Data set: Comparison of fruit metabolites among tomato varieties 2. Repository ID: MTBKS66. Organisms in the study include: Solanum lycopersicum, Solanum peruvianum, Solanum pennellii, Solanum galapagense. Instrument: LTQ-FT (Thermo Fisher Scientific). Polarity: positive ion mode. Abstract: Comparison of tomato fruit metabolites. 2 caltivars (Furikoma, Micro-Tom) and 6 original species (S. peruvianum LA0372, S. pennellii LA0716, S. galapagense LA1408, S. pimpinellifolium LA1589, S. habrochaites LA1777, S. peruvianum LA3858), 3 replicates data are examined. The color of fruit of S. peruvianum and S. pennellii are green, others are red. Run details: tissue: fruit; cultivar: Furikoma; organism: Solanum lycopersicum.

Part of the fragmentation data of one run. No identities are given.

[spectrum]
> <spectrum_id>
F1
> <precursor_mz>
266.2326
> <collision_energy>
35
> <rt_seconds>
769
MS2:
(138.0094, 5)  (166.1458, 14)  (167.1229, 7)  (202.0225, 46)
(237.9479, 100)  (248.0623, 9)  (249.0470, 5)  (251.0060, 10)

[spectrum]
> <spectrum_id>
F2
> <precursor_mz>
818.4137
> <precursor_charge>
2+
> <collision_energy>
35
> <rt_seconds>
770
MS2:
(472.2364, 9)  (665.9470, 18)  (680.0073, 55)  (687.8714, 8)
(722.5053, 17)  (727.8594, 7)  (736.5333, 79)  (744.3404, 9)
(777.7852, 35)  (778.4500, 14)  (786.5740, 100)  (801.0908, 15)
(994.4665, 14)  (1065.4309, 18)  (1164.5281, 38)  (1165.6663, 18)
(1221.5115, 18)  (1358.5928, 8)

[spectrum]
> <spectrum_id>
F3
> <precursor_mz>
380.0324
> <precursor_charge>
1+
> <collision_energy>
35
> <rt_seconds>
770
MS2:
(311.9723, 100)

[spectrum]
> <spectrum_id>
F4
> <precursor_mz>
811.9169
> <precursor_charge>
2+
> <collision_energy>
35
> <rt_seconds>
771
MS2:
(666.1325, 7)  (667.0031, 10)  (680.1640, 20)  (680.9260, 40)
(723.4008, 17)  (728.5450, 6)  (736.6270, 34)  (737.4600, 100)
(788.9544, 23)  (793.8250, 5)  (794.4506, 6)  (1066.4871, 4)
(1067.5237, 7)  (1164.6348, 5)  (1165.5552, 9)  (1166.5619, 15)
(1222.4850, 4)  (1223.5011, 7)

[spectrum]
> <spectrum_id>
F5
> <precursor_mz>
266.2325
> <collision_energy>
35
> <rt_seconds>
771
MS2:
(166.1598, 9)  (167.1601, 9)  (174.0815, 9)  (175.1184, 5)
(195.1925, 5)  (201.9437, 59)  (202.8923, 7)  (221.1278, 6)
(223.1669, 6)  (237.9772, 100)  (248.2940, 6)  (251.0267, 12)

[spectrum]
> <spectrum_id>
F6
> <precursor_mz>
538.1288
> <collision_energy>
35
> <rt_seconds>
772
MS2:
(231.1679, 6)  (306.1059, 13)  (317.1207, 5)  (334.0341, 100)
(409.0245, 62)  (520.1091, 9)

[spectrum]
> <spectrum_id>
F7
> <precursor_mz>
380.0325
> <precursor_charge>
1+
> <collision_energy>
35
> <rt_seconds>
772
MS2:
(311.9665, 100)

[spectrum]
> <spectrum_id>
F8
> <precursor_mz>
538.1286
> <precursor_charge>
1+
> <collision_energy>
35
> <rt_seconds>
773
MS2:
(231.1490, 8)  (306.0290, 13)  (317.1701, 5)  (333.9962, 100)
(409.0228, 63)  (520.1333, 12)

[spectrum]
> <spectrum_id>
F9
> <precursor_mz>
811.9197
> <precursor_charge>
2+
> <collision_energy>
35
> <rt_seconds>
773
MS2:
(666.2266, 6)  (667.1380, 9)  (680.1944, 24)  (680.9365, 45)
(722.7284, 6)  (723.4691, 12)  (736.5676, 27)  (737.2889, 100)
(738.0507, 28)  (788.9556, 28)  (794.1313, 13)  (802.6868, 6)
(1067.5652, 6)  (1164.3811, 5)  (1165.5659, 11)  (1166.4908, 18)
(1222.5713, 7)  (1223.4814, 7)

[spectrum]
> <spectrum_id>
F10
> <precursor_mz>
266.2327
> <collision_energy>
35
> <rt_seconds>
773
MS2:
(166.0530, 9)  (167.0694, 7)  (173.8779, 4)  (192.1687, 5)
(195.1029, 6)  (202.0604, 48)  (223.0360, 4)  (237.9424, 100)
(248.9473, 5)  (257.2818, 14)

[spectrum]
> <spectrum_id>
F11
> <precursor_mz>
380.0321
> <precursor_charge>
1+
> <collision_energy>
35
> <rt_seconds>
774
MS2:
(311.9069, 100)

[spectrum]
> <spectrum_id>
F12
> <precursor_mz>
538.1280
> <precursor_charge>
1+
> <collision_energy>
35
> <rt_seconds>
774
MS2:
(231.1485, 8)  (306.0841, 12)  (317.0910, 6)  (334.0008, 100)
(409.1333, 64)  (520.1818, 11)

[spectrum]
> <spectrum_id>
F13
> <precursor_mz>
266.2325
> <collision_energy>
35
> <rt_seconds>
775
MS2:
(166.0337, 10)  (167.1341, 7)  (174.0488, 6)  (202.0466, 65)
(221.0863, 4)  (223.0822, 5)  (238.0498, 100)  (249.0895, 13)
(251.1027, 9)

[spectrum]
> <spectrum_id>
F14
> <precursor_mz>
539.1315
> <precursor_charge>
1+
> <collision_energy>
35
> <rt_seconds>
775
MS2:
(231.0434, 7)  (232.1206, 7)  (306.0903, 10)  (307.0872, 13)
(317.1656, 6)  (318.1118, 4)  (333.9875, 63)  (335.0734, 100)
(409.0051, 26)  (410.0505, 75)  (521.1374, 15)

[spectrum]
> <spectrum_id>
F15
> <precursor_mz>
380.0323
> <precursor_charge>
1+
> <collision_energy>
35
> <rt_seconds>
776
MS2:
(311.9615, 100)

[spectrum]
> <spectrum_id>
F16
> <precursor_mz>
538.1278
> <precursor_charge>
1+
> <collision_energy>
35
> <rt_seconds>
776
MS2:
(231.1498, 8)  (305.9935, 12)  (317.1348, 6)  (333.9732, 100)
(409.0276, 66)  (520.1300, 11)

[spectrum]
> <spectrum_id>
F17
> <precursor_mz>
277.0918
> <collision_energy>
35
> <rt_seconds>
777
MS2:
(87.0888, 5)  (115.0368, 100)  (177.1049, 8)  (235.2066, 19)

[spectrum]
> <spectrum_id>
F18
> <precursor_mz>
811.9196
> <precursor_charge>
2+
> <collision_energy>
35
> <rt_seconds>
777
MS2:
(666.0975, 5)  (666.9725, 9)  (680.1762, 16)  (680.9898, 29)
(723.2669, 13)  (737.2198, 100)  (738.0077, 15)  (789.0463, 18)
(794.2227, 10)  (1066.4862, 6)  (1067.4629, 4)  (1164.4514, 5)
(1165.5105, 11)  (1166.4729, 11)  (1223.5773, 4)

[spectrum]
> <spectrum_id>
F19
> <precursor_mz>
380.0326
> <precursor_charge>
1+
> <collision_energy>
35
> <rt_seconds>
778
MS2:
(311.9328, 100)

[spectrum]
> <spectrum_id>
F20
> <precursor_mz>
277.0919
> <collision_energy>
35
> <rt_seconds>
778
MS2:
(87.1073, 5)  (115.1185, 100)  (177.1391, 7)  (249.2502, 4)

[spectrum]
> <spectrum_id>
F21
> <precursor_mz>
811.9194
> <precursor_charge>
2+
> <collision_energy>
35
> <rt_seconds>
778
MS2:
(666.2591, 10)  (667.1757, 11)  (680.1853, 23)  (680.9271, 43)
(722.9174, 5)  (723.6003, 14)  (728.5294, 5)  (736.6609, 31)
(737.4451, 100)  (738.4896, 5)  (788.9030, 18)  (794.0699, 11)
(1066.4918, 6)  (1067.5122, 6)  (1164.6080, 5)  (1165.5863, 12)
(1166.5663, 14)  (1223.5881, 8)

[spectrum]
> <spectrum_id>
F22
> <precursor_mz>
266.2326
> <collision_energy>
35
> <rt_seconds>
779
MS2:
(166.0682, 8)  (167.0741, 8)  (173.9720, 6)  (202.0227, 56)
(237.9987, 100)  (239.0711, 6)  (248.1890, 7)

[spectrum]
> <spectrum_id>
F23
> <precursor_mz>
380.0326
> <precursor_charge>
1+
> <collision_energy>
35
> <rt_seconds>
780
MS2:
(311.9453, 100)

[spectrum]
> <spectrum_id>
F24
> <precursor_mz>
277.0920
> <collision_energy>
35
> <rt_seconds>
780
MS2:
(115.0775, 100)  (137.1367, 5)  (175.0888, 10)  (177.1527, 16)
(231.0949, 5)  (232.2299, 4)  (235.2015, 42)  (249.0115, 7)
(259.1461, 10)

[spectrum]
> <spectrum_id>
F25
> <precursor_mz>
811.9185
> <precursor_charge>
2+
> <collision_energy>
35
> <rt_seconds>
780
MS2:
(666.1796, 8)  (666.9816, 9)  (680.1693, 26)  (680.9802, 42)
(722.7928, 8)  (723.5740, 10)  (728.4877, 5)  (736.6605, 28)
(737.4834, 100)  (788.7883, 21)  (789.5123, 6)  (794.2562, 7)
(802.5986, 8)  (1066.4736, 7)  (1067.4456, 7)  (1165.5540, 12)
(1166.5378, 16)  (1223.5757, 6)

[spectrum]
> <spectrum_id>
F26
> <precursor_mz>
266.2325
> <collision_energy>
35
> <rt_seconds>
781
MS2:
(148.1341, 5)  (166.0444, 12)  (167.1832, 14)  (174.0429, 8)
(201.9907, 63)  (209.8277, 4)  (225.0215, 6)  (237.9136, 100)
(248.1230, 7)  (250.9722, 6)  (257.0876, 4)

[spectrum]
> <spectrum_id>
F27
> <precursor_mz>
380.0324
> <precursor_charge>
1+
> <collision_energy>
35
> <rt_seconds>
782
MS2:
(311.9733, 100)

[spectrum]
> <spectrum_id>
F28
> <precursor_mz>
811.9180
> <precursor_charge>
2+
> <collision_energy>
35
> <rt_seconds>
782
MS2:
(666.7198, 11)  (680.2262, 25)  (680.9600, 30)  (723.1120, 12)
(723.9971, 4)  (728.7071, 4)  (736.6700, 34)  (737.4366, 100)
(788.9489, 24)  (794.5592, 6)  (802.5936, 5)  (1066.4939, 4)
(1067.4355, 5)  (1164.8650, 4)  (1165.5793, 10)  (1166.4475, 15)
(1222.5226, 4)  (1223.6498, 6)

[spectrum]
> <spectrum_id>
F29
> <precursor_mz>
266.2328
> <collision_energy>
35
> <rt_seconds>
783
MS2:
(119.1589, 4)  (166.0465, 14)  (167.1240, 7)  (174.1144, 7)
(201.9917, 58)  (219.9531, 7)  (222.9822, 5)  (238.0244, 100)
(248.1511, 19)  (249.2587, 13)  (250.7957, 10)  (256.7763, 5)

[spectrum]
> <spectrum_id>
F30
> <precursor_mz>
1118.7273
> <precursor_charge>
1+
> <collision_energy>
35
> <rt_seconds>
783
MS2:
(763.4102, 28)  (1104.5236, 100)

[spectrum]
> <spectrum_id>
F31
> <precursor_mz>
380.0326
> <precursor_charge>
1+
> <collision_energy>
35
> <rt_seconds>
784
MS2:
(311.9570, 100)

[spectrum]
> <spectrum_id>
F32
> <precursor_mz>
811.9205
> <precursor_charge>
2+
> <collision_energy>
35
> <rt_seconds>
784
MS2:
(666.5867, 13)  (680.1718, 29)  (680.9277, 49)  (723.5262, 15)
(728.1448, 5)  (736.7457, 37)  (737.4528, 100)  (788.8680, 26)
(794.1905, 13)  (802.7762, 7)  (1066.4855, 5)  (1067.4722, 5)
(1164.4270, 5)  (1165.4929, 14)  (1166.5403, 16)  (1167.4984, 6)
(1223.5083, 7)

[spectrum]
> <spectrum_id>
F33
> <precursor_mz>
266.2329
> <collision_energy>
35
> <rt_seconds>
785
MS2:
(119.0772, 7)  (166.0050, 9)  (167.1187, 7)  (174.0406, 7)
(192.2071, 14)  (195.1433, 6)  (202.0194, 52)  (220.0266, 10)
(225.1224, 6)  (230.0833, 7)  (237.9828, 100)  (239.0654, 9)
(239.9292, 4)  (248.1410, 22)  (249.1495, 6)  (251.0727, 11)

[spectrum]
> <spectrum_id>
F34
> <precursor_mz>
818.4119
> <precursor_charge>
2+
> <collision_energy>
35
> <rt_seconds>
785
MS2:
(665.7044, 12)  (680.0256, 56)  (687.9681, 10)  (722.4423, 10)
(736.3193, 56)  (736.9678, 21)  (744.2714, 13)  (777.7841, 43)
(778.5397, 19)  (786.5938, 100)  (800.8219, 16)  (801.5237, 13)
(994.5135, 15)  (1065.5050, 20)  (1164.4993, 45)  (1165.6505, 26)
(1221.6594, 13)  (1358.5121, 9)

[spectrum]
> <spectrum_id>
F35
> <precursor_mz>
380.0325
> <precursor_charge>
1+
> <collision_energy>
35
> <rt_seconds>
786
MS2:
(311.9067, 100)

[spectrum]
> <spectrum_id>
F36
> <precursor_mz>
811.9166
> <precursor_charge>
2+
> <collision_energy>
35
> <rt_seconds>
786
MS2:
(666.5931, 15)  (680.1287, 17)  (680.7812, 32)  (681.5353, 9)
(722.7579, 4)  (723.4910, 12)  (728.5594, 5)  (737.1086, 100)
(737.9835, 22)  (788.9670, 23)  (794.2253, 10)  (1066.5232, 6)
(1067.4719, 5)  (1164.5737, 4)  (1165.5361, 9)  (1166.5062, 13)
(1222.6138, 4)  (1223.5681, 6)

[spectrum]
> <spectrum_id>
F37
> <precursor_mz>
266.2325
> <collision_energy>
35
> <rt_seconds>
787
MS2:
(166.0933, 15)  (166.9840, 8)  (174.0686, 6)  (180.2078, 5)
(192.0445, 15)  (194.1249, 4)  (202.0168, 57)  (220.0961, 29)
(223.0239, 5)  (230.0514, 8)  (238.0038, 100)  (248.1825, 55)
(249.0422, 9)  (251.1003, 7)  (256.9557, 5)  (257.7458, 5)

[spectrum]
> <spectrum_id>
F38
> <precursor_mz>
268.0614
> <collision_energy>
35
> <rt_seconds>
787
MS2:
(136.1718, 100)  (166.0372, 6)  (168.0957, 4)  (202.1109, 17)
(204.0700, 16)  (212.2403, 4)  (227.1372, 5)  (239.9452, 66)
(250.1014, 8)

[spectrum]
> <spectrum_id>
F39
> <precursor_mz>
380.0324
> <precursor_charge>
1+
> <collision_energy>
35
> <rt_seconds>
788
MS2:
(311.9246, 100)

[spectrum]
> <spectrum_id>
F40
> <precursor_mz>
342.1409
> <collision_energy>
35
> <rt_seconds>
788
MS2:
(180.1052, 100)

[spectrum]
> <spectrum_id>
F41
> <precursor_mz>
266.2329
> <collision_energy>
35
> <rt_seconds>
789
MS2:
(166.1902, 14)  (173.9664, 14)  (180.2249, 6)  (192.1755, 16)
(202.0637, 53)  (220.1169, 31)  (222.0401, 8)  (230.2367, 4)
(238.0357, 100)  (248.1313, 54)  (249.0381, 5)  (251.1329, 5)

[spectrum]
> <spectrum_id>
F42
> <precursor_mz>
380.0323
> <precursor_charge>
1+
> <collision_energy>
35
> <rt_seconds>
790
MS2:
(311.9509, 100)

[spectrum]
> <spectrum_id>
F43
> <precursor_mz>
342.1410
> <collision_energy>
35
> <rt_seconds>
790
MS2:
(180.1423, 100)

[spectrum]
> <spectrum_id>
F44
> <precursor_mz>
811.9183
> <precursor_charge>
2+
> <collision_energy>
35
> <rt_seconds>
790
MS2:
(666.2827, 6)  (667.0222, 12)  (680.2051, 23)  (680.9703, 44)
(723.5372, 13)  (736.7715, 40)  (737.4935, 100)  (738.3785, 5)
(789.0092, 27)  (794.4515, 11)  (802.5459, 7)  (1066.3762, 8)
(1067.4103, 6)  (1164.5928, 8)  (1165.4901, 10)  (1166.4633, 15)
(1222.6582, 6)  (1223.7438, 6)

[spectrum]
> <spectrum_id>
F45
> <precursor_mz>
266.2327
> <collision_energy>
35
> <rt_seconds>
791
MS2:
(137.9844, 5)  (166.0390, 11)  (167.0074, 5)  (174.0806, 9)
(180.1122, 5)  (193.1182, 5)  (202.0212, 41)  (220.2226, 16)
(222.1596, 7)  (230.1571, 6)  (237.9884, 100)  (248.1156, 30)
(249.2557, 9)  (250.8882, 5)

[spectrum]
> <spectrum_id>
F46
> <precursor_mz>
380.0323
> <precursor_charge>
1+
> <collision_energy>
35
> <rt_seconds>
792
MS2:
(311.9585, 100)

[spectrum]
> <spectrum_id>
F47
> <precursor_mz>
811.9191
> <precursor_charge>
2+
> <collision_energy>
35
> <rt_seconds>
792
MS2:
(666.1285, 6)  (666.8967, 14)  (680.6326, 50)  (681.5297, 10)
(722.8655, 7)  (723.5833, 11)  (736.6388, 30)  (737.4647, 100)
(789.0266, 24)  (794.2731, 6)  (802.5593, 5)  (1066.3812, 4)
(1067.4558, 6)  (1164.4153, 5)  (1165.4946, 12)  (1166.4954, 12)
(1222.5610, 4)  (1223.4921, 8)

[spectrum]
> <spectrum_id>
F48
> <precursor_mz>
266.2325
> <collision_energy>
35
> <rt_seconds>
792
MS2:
(166.0158, 10)  (167.0697, 6)  (174.1208, 7)  (192.0532, 7)
(195.1365, 10)  (202.0704, 57)  (203.1054, 6)  (220.2413, 8)
(223.1460, 4)  (237.9856, 100)  (248.2130, 17)

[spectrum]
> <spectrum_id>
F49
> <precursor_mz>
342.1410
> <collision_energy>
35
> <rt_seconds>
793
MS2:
(180.1374, 100)  (274.0125, 6)

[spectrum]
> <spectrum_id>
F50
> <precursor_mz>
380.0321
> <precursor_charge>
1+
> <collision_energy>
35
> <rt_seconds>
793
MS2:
(311.9645, 100)

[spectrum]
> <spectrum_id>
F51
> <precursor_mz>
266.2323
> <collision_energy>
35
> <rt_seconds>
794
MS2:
(166.1283, 9)  (167.1389, 10)  (174.0163, 9)  (175.1056, 5)
(202.0425, 57)  (220.2138, 6)  (222.8938, 6)  (225.0483, 5)
(230.1210, 6)  (237.9407, 100)  (248.0335, 5)  (250.8005, 6)

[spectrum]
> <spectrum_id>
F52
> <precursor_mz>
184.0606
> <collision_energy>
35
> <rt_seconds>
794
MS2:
(166.0643, 100)

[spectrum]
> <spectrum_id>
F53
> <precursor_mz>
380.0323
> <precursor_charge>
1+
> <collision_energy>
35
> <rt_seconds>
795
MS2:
(311.9581, 100)

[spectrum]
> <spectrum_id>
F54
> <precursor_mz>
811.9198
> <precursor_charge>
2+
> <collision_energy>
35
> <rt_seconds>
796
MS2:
(666.7014, 16)  (680.1505, 27)  (680.9227, 43)  (722.9476, 6)
(723.5667, 15)  (736.7830, 44)  (737.6258, 100)  (788.7953, 19)
(789.5234, 8)  (794.0306, 15)  (1066.4294, 7)  (1067.4744, 4)
(1164.5911, 5)  (1165.5690, 12)  (1166.5630, 20)  (1167.6111, 4)
(1222.4502, 7)  (1223.5566, 8)

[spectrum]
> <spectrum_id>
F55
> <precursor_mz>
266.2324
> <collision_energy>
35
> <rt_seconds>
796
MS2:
(166.0080, 14)  (167.0259, 15)  (174.1255, 5)  (175.0336, 5)
(195.1177, 12)  (202.0621, 60)  (220.0696, 6)  (221.1871, 6)
(222.9523, 6)  (238.0412, 100)  (248.2260, 15)  (249.1327, 9)
(251.2451, 6)  (257.2688, 14)

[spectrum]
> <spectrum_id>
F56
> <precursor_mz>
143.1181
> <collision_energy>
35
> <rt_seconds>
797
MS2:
(97.0740, 12)  (102.1062, 66)  (107.0071, 5)  (125.0249, 100)
(134.1111, 5)

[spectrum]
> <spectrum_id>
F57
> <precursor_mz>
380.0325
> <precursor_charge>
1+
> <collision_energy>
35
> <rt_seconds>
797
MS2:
(311.9420, 100)

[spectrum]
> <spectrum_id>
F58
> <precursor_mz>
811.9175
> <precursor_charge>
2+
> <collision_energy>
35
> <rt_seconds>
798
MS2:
(666.2755, 9)  (666.9689, 16)  (680.2518, 31)  (681.0486, 58)
(722.6868, 8)  (723.5219, 19)  (728.4412, 8)  (736.8841, 71)
(737.5537, 100)  (738.4555, 6)  (788.8896, 29)  (789.5943, 8)
(794.1069, 17)  (802.5821, 7)  (1066.4844, 7)  (1165.5747, 12)
(1166.4966, 22)  (1223.4933, 8)

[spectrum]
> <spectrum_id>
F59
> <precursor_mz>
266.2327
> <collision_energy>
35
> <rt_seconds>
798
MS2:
(166.0203, 15)  (167.0654, 5)  (174.0905, 7)  (202.0736, 40)
(238.0485, 100)  (248.1144, 10)  (249.1180, 13)  (257.2995, 7)

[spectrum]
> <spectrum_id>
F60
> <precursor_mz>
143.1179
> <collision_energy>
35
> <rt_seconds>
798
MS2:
(97.0720, 16)  (102.0419, 74)  (125.1000, 100)
